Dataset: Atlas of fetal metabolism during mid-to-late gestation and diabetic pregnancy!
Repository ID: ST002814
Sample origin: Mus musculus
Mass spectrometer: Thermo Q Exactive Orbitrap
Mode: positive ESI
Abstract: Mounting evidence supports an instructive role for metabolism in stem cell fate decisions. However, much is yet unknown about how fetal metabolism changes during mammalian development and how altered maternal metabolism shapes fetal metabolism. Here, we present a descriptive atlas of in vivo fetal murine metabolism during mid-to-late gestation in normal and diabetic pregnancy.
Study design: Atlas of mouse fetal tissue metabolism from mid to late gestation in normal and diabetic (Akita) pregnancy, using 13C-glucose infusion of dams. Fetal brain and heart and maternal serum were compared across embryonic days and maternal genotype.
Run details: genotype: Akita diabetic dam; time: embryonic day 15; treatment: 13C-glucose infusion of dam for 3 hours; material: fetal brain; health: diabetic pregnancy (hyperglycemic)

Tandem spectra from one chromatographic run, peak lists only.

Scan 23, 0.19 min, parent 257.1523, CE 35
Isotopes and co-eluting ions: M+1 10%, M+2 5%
{"peak_mz": [90.0917, 194.1176, 194.1367, 212.0949, 212.1723, 240.1426],
 "h": [1, 1, 2, 100, 1, 1]}

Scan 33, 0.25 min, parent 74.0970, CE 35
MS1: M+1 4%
{"peak_mz": [74.0607, 74.0971, 74.1126],
 "h": [6, 100, 1]}

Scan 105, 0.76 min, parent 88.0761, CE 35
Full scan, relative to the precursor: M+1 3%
{"peak_mz": [70.5935, 72.0815, 72.3328, 80.2370],
 "h": [10, 100, 10, 13]}

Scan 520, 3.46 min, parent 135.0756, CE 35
{"peak_mz": [51.5581, 60.3356, 78.4212, 78.4967, 82.0146, 90.0181, 90.6185, 91.2005, 91.2851, 113.4973, 127.3193, 131.4896],
 "h": [33, 34, 40, 38, 40, 100, 44, 41, 43, 41, 41, 42]}

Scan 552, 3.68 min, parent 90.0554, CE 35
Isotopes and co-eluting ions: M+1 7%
{"peak_mz": [54.0575, 68.9729, 72.0815, 90.0555],
 "h": [11, 12, 100, 25]}

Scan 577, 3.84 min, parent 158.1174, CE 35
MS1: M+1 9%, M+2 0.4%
{"peak_mz": [112.0760, 158.1174],
 "h": [1, 100]}

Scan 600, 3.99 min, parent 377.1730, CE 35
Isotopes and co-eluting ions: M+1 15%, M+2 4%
{"peak_mz": [90.0919, 212.0144, 212.0950, 212.1359],
 "h": [1, 1, 100, 1]}

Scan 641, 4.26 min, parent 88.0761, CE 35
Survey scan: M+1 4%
{"peak_mz": [54.1417, 64.2533, 72.0814, 74.5571, 75.0242],
 "h": [8, 10, 100, 8, 11]}

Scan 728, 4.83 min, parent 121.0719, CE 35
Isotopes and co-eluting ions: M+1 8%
{"peak_mz": [61.0404],
 "h": [100]}

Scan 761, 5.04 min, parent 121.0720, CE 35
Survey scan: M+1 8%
{"peak_mz": [51.8091, 89.4868, 100.0246, 118.0352],
 "h": [15, 20, 100, 70]}

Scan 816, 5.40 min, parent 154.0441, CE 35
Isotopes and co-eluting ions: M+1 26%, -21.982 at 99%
{"peak_mz": [79.5058, 83.3838, 87.6170, 98.7318, 99.3588, 110.0536, 110.0715, 152.0301],
 "h": [11, 13, 11, 14, 13, 13, 100, 14]}

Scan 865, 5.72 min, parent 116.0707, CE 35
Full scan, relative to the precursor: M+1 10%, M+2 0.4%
{"peak_mz": [70.0658, 116.0708],
 "h": [100, 45]}
